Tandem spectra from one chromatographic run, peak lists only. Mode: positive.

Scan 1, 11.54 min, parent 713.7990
226.9499:100 522.5820:56 158.9630:39 575.7599:39 458.3893:35 214.1305:32 494.5616:30 711.4172:29 711.5048:29 205.0827:29 349.1922:29 476.4215:29 226.0580:28 459.3869:28 263.1210:27 643.1169:27 187.1156:27 368.8706:27 260.8923:26 352.3187:26 371.1640:26 582.8434:25 698.4574:25 610.6190:25 652.5979:25 679.1052:25 307.9763:24 581.7523:24 129.9912:24 236.1359:24 336.2159:24 338.7893:24 483.3650:24 559.0861:24 694.5610:24

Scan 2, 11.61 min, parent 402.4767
150.0917:100 200.9548:96 381.9312:96 366.2003:94 265.9601:90 128.9655:88 196.9946:86 129.9831:80 323.2599:80 202.0253:78 361.1574:76 400.3106:76 383.2000:74 146.0963:70 199.9773:70 151.0886:68

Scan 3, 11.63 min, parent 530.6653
226.9500:100 527.5599:63 362.9275:23 528.5566:20 528.2838:17 341.3654:16 313.3242:15 158.9640:15 227.9538:13 430.9112:13 314.3323:12 451.7931:11 528.3926:11 300.9665:10 160.9633:10 418.7716:10 528.4985:10 312.3282:9 364.9220:9 527.8210:9 526.8113:9 417.1770:9 485.2564:9 498.9347:9 510.9619:9 226.2463:9 258.9514:9 313.3524:9 340.3550:9 379.4660:9 396.7040:9 494.5488:9 159.9627:8 287.7998:8

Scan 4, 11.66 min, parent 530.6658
226.9513:100 528.5492:25 527.5604:24 362.9256:15 430.9139:12 382.2269:11 465.0162:11 526.5629:11 158.9626:10 522.8503:10 491.5358:9 307.1771:9 255.0790:9 135.0507:9 527.2957:9 445.3204:9 326.9552:9 158.0209:8 496.3293:8 322.3484:8 387.2772:8 426.7411:8 498.8956:8 314.3409:8 379.9314:8 460.2572:8 487.7274:7 284.2968:7 294.9322:7 527.5013:7 528.4413:7

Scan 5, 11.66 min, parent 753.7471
711.3810:100 226.9489:74 709.3832:51 751.5338:43 710.3785:38 712.3775:35 749.5812:35 352.9089:24 479.4184:24 685.4457:24 243.9379:23 158.9628:21 247.1274:21 362.9179:21 470.8656:21 615.4961:21 334.9256:20 430.9106:20 688.6061:20 239.2495:20 498.4105:20 156.9871:19 294.9390:19 599.5672:19 233.9152:18 289.1822:18 669.9583:18 446.2993:18 687.4788:18 710.4664:18 714.3592:18 715.6201:18 420.8754:17 693.3553:17 151.0510:17 317.2034:17

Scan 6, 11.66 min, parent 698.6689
226.9507:100 430.9105:38 566.8838:35 634.8682:17 498.9053:15 311.2917:15 294.9415:14 695.5092:13 158.9614:11 312.3037:9 362.9250:8 696.5175:8 441.3279:8 593.9241:8 665.4081:7 123.1199:7 310.3167:7 629.0511:7 695.9249:7 301.1806:7 679.4473:7 313.2292:6 359.2203:6 478.2559:6 409.3382:6 492.9264:6 560.4984:6 633.4103:6 696.0099:6 311.8468:6 669.4794:6 677.4882:6 159.9603:6 567.8887:6 696.4716:6

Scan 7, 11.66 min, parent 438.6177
242.2857:100 158.9728:80 371.1586:73 327.2143:55 214.2498:53 340.3622:51 373.0362:51 369.1954:49 304.9701:45 340.0026:44 312.3318:42 368.2250:42 288.0768:41 352.3933:41 435.3044:41 372.1688:38

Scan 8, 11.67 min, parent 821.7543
753.5482:100 754.5479:49 226.9494:28 430.9067:21 495.5578:16 755.5634:16 330.2447:11 568.1082:11 133.1062:11 239.2341:11 350.1185:11 571.5184:10 158.9617:9 561.4031:9 623.5737:9 773.7289:9 268.9463:9 331.1565:9 531.3240:9 203.0107:9 279.2068:9 362.9248:9 294.9390:9 674.5652:9 189.1269:9 516.8936:9 611.5583:9 703.8524:9 202.0875:8 217.1106:8 243.9379:8 554.5224:8 151.1097:8 456.3299:8 478.2298:8 696.4184:8

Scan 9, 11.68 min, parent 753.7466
226.9496:100 709.3738:96 158.9644:59 711.3771:57 710.3890:49 265.9584:40 750.5494:32 752.0543:31 685.4318:27 495.5694:26 750.4972:26 598.9389:26 362.9297:24 751.6220:24 447.9065:20 751.6782:19 289.1314:19 751.4740:19 430.9182:18 725.0189:18 751.5366:18 566.8759:17 750.8544:17 297.0889:17 683.4260:17 416.2876:17 332.2785:16 494.5593:16 432.1674:16 121.0971:15 191.9255:15 268.9626:15 302.1483:15 404.3016:15 448.8964:15 627.4204:15

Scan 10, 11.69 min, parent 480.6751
478.2330:100 254.2808:89 408.4088:88 256.2976:74 477.5034:70 298.3489:62 213.0458:59 412.1934:59 254.3106:58 280.2951:55 281.9098:55 441.2975:55 230.2505:54 242.2848:54 479.0352:54 478.5408:52 273.1327:51 477.3513:51 256.2527:45 411.1437:44 228.2337:41

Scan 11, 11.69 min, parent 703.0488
430.9182:100 226.9519:70 699.4883:58 158.9627:29 498.8982:29 700.0068:21 566.8851:20 701.4040:20 362.9251:19 698.9857:14 494.5614:14 228.9525:12 431.9123:11 432.9220:11 700.4777:10 670.5198:9 669.4666:9 607.3830:8 227.9526:8 642.4311:8 479.2704:8 244.9272:8 620.9233:8 229.0775:7 385.1735:7 421.2960:7 385.8611:7 219.0823:7 346.2721:7 388.8569:7 430.8200:7 476.3042:7 294.9370:7 523.6069:7 394.2864:6 658.5329:6

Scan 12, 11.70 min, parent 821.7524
753.5455:100 754.5482:36 226.9527:20 755.5476:16 362.9309:15 430.9121:13 819.5337:12 497.3051:11 265.9592:9 546.6880:9 773.5630:9 582.3817:8 411.0025:8 158.9605:8 530.5814:8 603.4028:7 818.6989:7 460.8038:7 566.8759:7 681.1600:7 319.1448:7 412.3428:7 537.5292:7 759.8500:7 385.0876:7 568.4260:7 604.9336:7 686.4359:7 453.4484:7 492.2154:7 516.8846:7 523.5922:7 578.7812:7 619.8323:7 184.1525:7 587.3573:7

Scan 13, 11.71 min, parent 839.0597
226.9514:100 566.8879:57 430.9132:30 634.8776:26 158.9620:20 362.9227:18 702.8652:17 567.8848:14 227.9529:14 837.4850:14 294.9369:13 565.8756:10 195.0749:10 706.7098:10 636.8793:9 425.1388:9 698.9924:9 754.5650:9 581.3823:9 742.9138:9 771.8414:9 151.1119:9 524.6077:9 245.0669:8 175.0309:8 321.2591:8 200.9489:8 574.8519:8 741.5369:8 757.5303:8 804.5352:8 529.4122:8 836.6991:8 362.9666:8 275.1616:7 450.0938:7

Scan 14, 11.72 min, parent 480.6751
441.3008:100 452.2451:99 240.2688:57 444.2999:55 353.3719:54 468.0539:53 242.2437:48 254.2784:47 319.2295:47 406.2516:46 477.4943:46 268.3066:45 165.0888:44 313.1441:44 412.1239:43 436.9865:43 160.0531:42 200.1599:42 345.1726:42 347.2607:42 464.5521:42 467.7010:42 434.4612:40 470.0275:40 478.2539:40 270.3115:39 242.2770:34 478.5244:34

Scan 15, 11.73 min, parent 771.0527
226.9503:100 430.9131:39 362.9181:25 498.9002:24 566.8867:24 158.9632:22 636.8588:18 567.9124:13 500.9089:12 769.5059:12 499.9010:10 702.8640:10 702.5737:9 699.4912:9 728.4822:9 329.2502:9 228.9613:9 705.6995:8 388.8794:8 518.8892:8 634.8698:8 703.6290:8 288.9278:8 247.8812:8 263.2043:7 295.9643:7 440.3117:7 298.9671:7 684.5535:7 375.2791:7 172.9207:7 245.1477:7 301.2144:7 494.5699:7 564.1678:7 698.9815:7

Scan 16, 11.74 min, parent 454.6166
452.5169:100 226.2464:9 226.9486:9 385.1821:8 362.9474:6 287.0605:6 439.4896:6 324.1040:6 423.2575:5 230.2439:5 352.3924:5 320.8622:5 343.1275:5 203.1491:5 216.9166:5 436.4862:5 283.3139:4 255.2863:4 342.9359:4 452.1982:4

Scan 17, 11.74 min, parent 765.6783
697.4839:100 698.4792:61 226.9490:34 469.2721:32 430.9027:15 699.4905:13 470.2830:13 498.8944:12 765.6757:11 762.5444:11 509.2531:9 566.8844:8 720.4649:8 222.0723:8 425.6967:8 499.9474:8 762.8461:7 508.5379:7 660.2327:7 687.6053:7 721.4678:7 761.5909:7 371.0473:7 522.5992:7 504.8086:7 630.0931:7 286.2419:6 313.2672:6 762.6113:6 634.8689:6 762.7963:6 211.2086:6 301.1808:6 503.4683:6 258.1638:6 398.2026:6

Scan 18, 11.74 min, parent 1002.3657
494.5634:100 226.9525:37 495.5674:22 498.8944:17 362.9203:16 566.8931:11 974.7995:11 697.4800:9 252.8841:9 634.8708:9 158.9709:8 159.9674:8 351.2057:8 998.6435:8 648.4146:8 497.5879:8 694.9892:8 523.6028:8 499.3604:7 819.4063:7 567.8792:7 363.9298:7 226.1292:7 430.9138:7 271.1101:7 369.8868:7 418.7951:7 862.7858:7 592.8175:6 874.5413:6 343.9019:6 456.9538:6 489.8157:6 508.5573:6 956.4055:6 198.0905:6

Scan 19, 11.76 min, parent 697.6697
469.2742:100 430.9171:41 226.9507:41 158.9615:35 498.9053:31 566.8899:26 362.9272:20 285.2451:19 497.3098:19 695.5486:17 498.3118:15 243.0831:15 441.2469:14 470.2839:12 211.2020:11 326.8762:11 626.9672:11 494.5669:10 678.6699:10 696.0722:10 695.7783:9 694.9629:9 228.2141:9 442.2417:9 484.3893:9 671.6953:9 673.1658:9 127.0431:9 191.1777:9 312.3074:9 695.4467:9 311.2998:9 287.2501:8 520.5781:8 587.5793:8

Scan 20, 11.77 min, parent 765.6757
697.4857:100 226.9512:30 430.9112:25 698.4882:24 498.8928:18 566.8831:12 507.3166:12 522.5950:10 686.4413:10 469.2734:10 699.4985:10 508.5477:10 334.1942:9 702.8580:9 630.5595:9 509.5599:8 761.5317:8 126.9781:8 362.9278:8 152.0750:8 523.5947:8 324.1479:7 363.9400:7 500.4028:7 502.4475:7 563.5033:7 634.8796:7 176.9264:7 301.2014:7 447.2963:7 480.3514:7 571.3807:7 320.8605:7 388.3001:7 719.4639:7 219.1236:7

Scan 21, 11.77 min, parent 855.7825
226.9492:100 243.9371:59 211.8945:47 651.8613:47 853.5484:45 718.8604:44 853.6851:43 796.5339:41 556.8538:39 558.5689:39 672.5929:39 494.5591:38 584.4870:38 789.8574:38 379.9276:36 815.5629:36 337.0374:35 291.1583:34 719.7324:34 160.9660:34 459.3501:34 522.5844:34 227.9467:33 321.1947:33 430.7253:33 465.2310:33 495.5831:33 643.5312:33 787.8624:33 851.6904:33 463.2204:32 626.6085:32 795.5239:32 851.7311:31 852.8057:31 344.1243:30

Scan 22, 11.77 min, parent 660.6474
590.4785:100 657.3654:86 658.4658:82 226.9497:72 456.8361:61 624.5731:50 115.1144:47 329.2837:47 390.2708:47 592.5044:47 624.4903:46 132.9846:45 624.5310:45 185.1232:44 522.5981:44 524.8652:44 269.2108:43 350.8786:43 210.0708:42 444.8673:42 619.4766:41 389.8503:40 558.8464:39 153.0852:38 398.8393:38 528.8459:38 614.3419:38 260.2372:37 320.8677:37 477.2384:37 158.9603:36 242.2783:36 454.9837:36 642.5373:36 523.5924:35 254.8885:35

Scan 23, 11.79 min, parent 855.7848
226.9513:100 494.5730:73 723.4927:63 853.6732:59 242.9192:47 852.6007:41 430.9253:41 583.8673:38 598.4919:38 495.5681:36 522.6055:36 500.8932:34 197.9737:34 729.6403:31 756.5475:31 808.6802:31 850.6756:30 367.2793:29 568.9109:29 594.5411:29 583.4059:29 601.4406:29 376.1947:28 515.7732:28 651.4861:28 718.8468:28 728.8397:28 742.7537:28 745.6034:28 158.9580:27 378.2390:27 593.9153:27 685.5875:27 788.8130:27 579.5387:27 853.5447:27

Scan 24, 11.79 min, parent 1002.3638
494.5683:100 495.5695:34 226.9523:18 496.5765:15 362.9263:14 430.9173:10 523.5976:10 498.9090:10 437.2043:9 200.9552:8 775.5744:8 394.7811:8 556.8732:8 437.2335:8 566.9241:8 267.1225:8 335.2357:8 279.1940:7 227.9589:7 412.2506:7 847.3535:7 158.9680:7 599.2516:6 1000.7704:6 854.8068:6 869.8112:6 527.5570:6 431.9016:6 449.0534:6 745.2448:6 294.9327:6 397.4184:6 823.6242:6 834.8085:6 988.7375:6 999.7924:6

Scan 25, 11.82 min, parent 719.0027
226.9496:100 469.2771:99 616.4821:93 447.9049:75 716.8022:64 460.2168:63 495.2875:61 430.9155:60 582.3969:56 700.6160:56 158.9626:55 716.4731:54 475.2285:52 91.0433:48 451.3288:48 145.0115:47 146.1158:44 286.2464:44 495.5867:43 132.9848:42 237.2229:42 285.2407:42 362.9238:41 151.1222:40 216.1152:40 470.2825:40 581.2163:40 45.9857:39 456.8280:38 715.7862:38 144.0117:37 203.0507:37 240.8807:37 358.0602:37 522.6100:37 498.9622:36

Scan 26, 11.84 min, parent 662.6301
591.4846:100 261.1443:81 592.4968:65 226.9498:65 660.4664:46 146.1204:45 434.2489:42 524.8334:40 213.1068:39 158.9682:38 329.2511:37 627.4703:36 660.7202:36 262.1826:35 590.4824:35 648.6312:35 488.8662:34 650.1603:34 158.1235:33 184.8850:33 235.1066:33 366.1395:33 494.5667:33 577.4273:33 586.4896:33 265.9689:32 320.8676:32 216.9142:32 218.9204:32 252.8799:32 659.3461:32 261.2041:31 362.9167:31 421.3083:31 430.9133:31 629.4855:31

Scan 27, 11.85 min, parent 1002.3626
494.5651:100 226.9511:19 495.5651:19 294.9391:16 362.9261:13 838.8216:11 999.6795:10 509.5912:9 551.2989:9 496.5654:9 158.9615:8 430.9080:8 271.1666:8 357.2695:8 371.2322:7 927.7842:7 602.4501:7 320.8783:7 565.7490:7 566.8851:7 686.4359:7 520.5644:6 927.1904:6 422.8903:6 372.9594:6 596.8080:6 940.6346:6 279.1836:6 429.2934:6 273.1887:6 498.8948:6 537.3079:6 583.3761:6 973.5848:6 224.0610:6 467.5435:6

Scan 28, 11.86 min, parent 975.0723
226.9501:100 362.9258:28 466.5313:25 494.5731:24 702.8608:20 294.9391:17 972.6789:17 158.9605:16 906.8369:16 468.5479:13 770.8531:13 430.9101:12 703.8574:11 973.5106:11 605.3646:10 147.1203:10 315.1126:10 609.7978:10 566.8888:10 838.8267:10 464.9478:9 320.8644:9 363.7449:9 425.1265:9 641.1813:9 693.4500:9 495.5563:8 634.8740:8 635.8969:8 705.5852:8 226.9024:8 227.9557:8 321.2456:8 334.1833:8 364.9299:8 557.4886:8

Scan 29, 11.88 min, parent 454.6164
452.5195:100 317.1689:11 254.2836:10 226.2620:8 226.9479:7 385.1772:7 187.0426:7 197.2271:6 443.3630:6 424.3001:6 141.1253:6 261.0441:6 259.2277:6 436.4888:5 452.8017:5 381.4348:5 198.2204:5 367.4323:5 413.2528:5 416.3943:5 320.8649:5 227.9532:4 233.8002:4 184.8909:4 242.2820:4 269.2506:4 390.4133:4 452.2829:4 131.9613:4 240.2635:4 270.3095:4 423.1942:4

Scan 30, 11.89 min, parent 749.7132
709.3818:100 746.8486:87 711.3837:67 710.3853:64 747.8564:62 226.9502:38 158.9616:32 746.5605:27 712.3899:23 362.9323:23 494.5672:22 495.2875:21 745.5544:18 430.9141:17 557.4823:17 496.3018:15 683.4362:15 311.2591:14 431.9081:14 373.2448:13 450.8392:13 746.3917:12 127.0434:12 476.2273:12 747.5458:12 227.9604:11 345.2556:11 611.4222:11 294.9444:11 245.2238:11 476.3489:11 684.4426:11 173.0786:11 474.9733:11 662.3084:11 747.5994:11

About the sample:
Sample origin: Cyanobacteria
Acquired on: maXis
Preparation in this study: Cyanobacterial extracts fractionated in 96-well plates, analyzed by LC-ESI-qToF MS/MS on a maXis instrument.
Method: LC-ESI-qToF MS/MS, maXis
Title: Cyanobacteria
Repository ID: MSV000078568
